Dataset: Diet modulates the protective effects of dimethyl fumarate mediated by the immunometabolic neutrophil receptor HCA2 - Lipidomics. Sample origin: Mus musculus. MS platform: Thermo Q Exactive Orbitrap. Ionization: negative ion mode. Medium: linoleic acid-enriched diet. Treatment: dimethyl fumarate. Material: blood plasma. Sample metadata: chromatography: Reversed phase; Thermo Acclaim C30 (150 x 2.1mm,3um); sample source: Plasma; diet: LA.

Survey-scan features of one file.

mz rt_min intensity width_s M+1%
1620.109 11.42 8.9e5 12 114
912.472 11.42 6.0e5 9 46
826.564 11.42 5.7e5 23 -
2407.705 11.42 5.1e5 9 57
1644.959 11.42 4.7e5 12 84
2434.737 11.42 3.6e5 27 111
1830.102 11.42 3.4e5 12 -
1832.109 11.42 2.1e5 16 58
782.570 11.42 2.0e5 12 -
852.575 11.42 1.9e5 53 45
2617.697 11.42 1.6e5 12 -
1058.523 11.42 1.4e5 16 -
1702.168 11.42 1.3e5 16 -
1820.147 11.47 4.4e5 23 124
902.518 11.47 4.2e5 16 -
1717.144 11.47 4.2e5 12 113
1639.239 11.47 3.5e5 13 -
1688.092 11.47 3.1e5 12 135
1658.155 11.47 2.3e5 19 91
2503.727 11.47 2.2e5 12 -
923.585 11.47 2.0e5 16 -
2605.723 11.47 1.8e5 19 167
892.608 11.53 7.6e5 16 48
1044.512 11.53 6.4e5 33 55
793.623 11.53 6.0e5 13 44
921.632 11.53 4.3e5 16 -
1888.133 11.53 2.8e5 13 90
582.547 11.53 2.7e5 17 -
628.553 11.53 1.9e5 17 -
915.570 11.53 1.3e5 43 -
1707.232 11.53 1.2e5 28 -
1743.141 11.53 1.2e5 13 -
2673.709 11.53 9.4e4 13 119
1769.154 11.53 7.6e4 13 -
901.589 11.58 6.3e5 37 45
1102.544 11.58 4.3e5 16 -
1112.500 11.58 4.1e5 13 51
815.633 11.58 3.9e5 14 -
872.565 11.58 2.9e5 23 48
1898.084 11.58 1.4e5 13 -
1727.153 11.58 1.0e5 16 -
1966.078 11.58 9.6e4 13 -
942.609 11.58 9.6e4 16 -
762.567 11.64 8.0e5 17 42
792.579 11.64 5.7e5 17 48
789.615 11.64 4.9e5 17 53
1618.942 11.64 3.7e5 14 -
1734.188 11.70 7.2e5 11 102
1528.132 11.70 5.3e5 14 -
1802.177 11.70 3.7e5 11 121
1084.573 11.70 3.5e5 24 65
1646.127 11.70 3.3e5 21 107
780.592 11.70 3.1e5 21 -
879.661 11.70 2.4e5 17 -
890.628 11.70 2.0e5 15 -
1626.206 11.70 1.7e5 34 104
1870.159 11.70 1.6e5 27 -
1578.148 11.75 9.9e5 15 99
1026.538 11.75 6.7e5 18 60
1654.208 11.75 6.5e5 15 83
1711.191 11.75 5.7e5 31 53
2478.799 11.75 4.3e5 15 185
1622.135 11.75 4.1e5 18 83
2546.786 11.75 3.3e5 11 132
1778.175 11.75 2.8e5 43 -
1676.224 11.75 2.5e5 15 86
1094.523 11.75 2.4e5 21 69
1680.230 11.75 2.3e5 15 -
1040.552 11.75 2.3e5 17 -
2595.794 11.75 2.2e5 15 144
2453.792 11.75 2.2e5 18 138
2639.783 11.75 2.2e5 17 135
728.561 11.75 2.1e5 18 -
1722.188 11.75 2.0e5 15 88
1652.218 11.75 1.8e5 21 91
2521.783 11.75 1.7e5 24 142
963.617 11.75 1.2e5 15 -
2683.759 11.75 1.2e5 27 122
2613.759 11.75 1.2e5 17 -
2524.778 11.75 8.0e4 23 -
2503.811 11.82 7.5e5 15 160
900.634 11.82 6.4e5 23 52
1828.189 11.82 5.8e5 21 118
2571.798 11.82 4.7e5 15 133
724.530 11.82 4.3e5 15 -
2527.815 11.82 3.6e5 15 153
1815.146 11.82 3.1e5 24 61
891.587 11.82 2.6e5 17 -
2442.803 11.82 2.3e5 14 96
980.677 11.82 1.8e5 18 -
2664.790 11.82 1.7e5 17 -
1840.147 11.82 1.6e5 17 -
1906.127 11.82 1.5e5 17 101
1600.191 11.82 1.4e5 21 79
2590.770 11.82 1.3e5 23 80
1562.149 11.82 1.3e5 15 -
873.672 11.82 9.9e4 17 -
2657.760 11.82 9.7e4 23 -
2699.726 11.82 9.6e4 24 -
1586.149 11.88 5.6e5 21 94
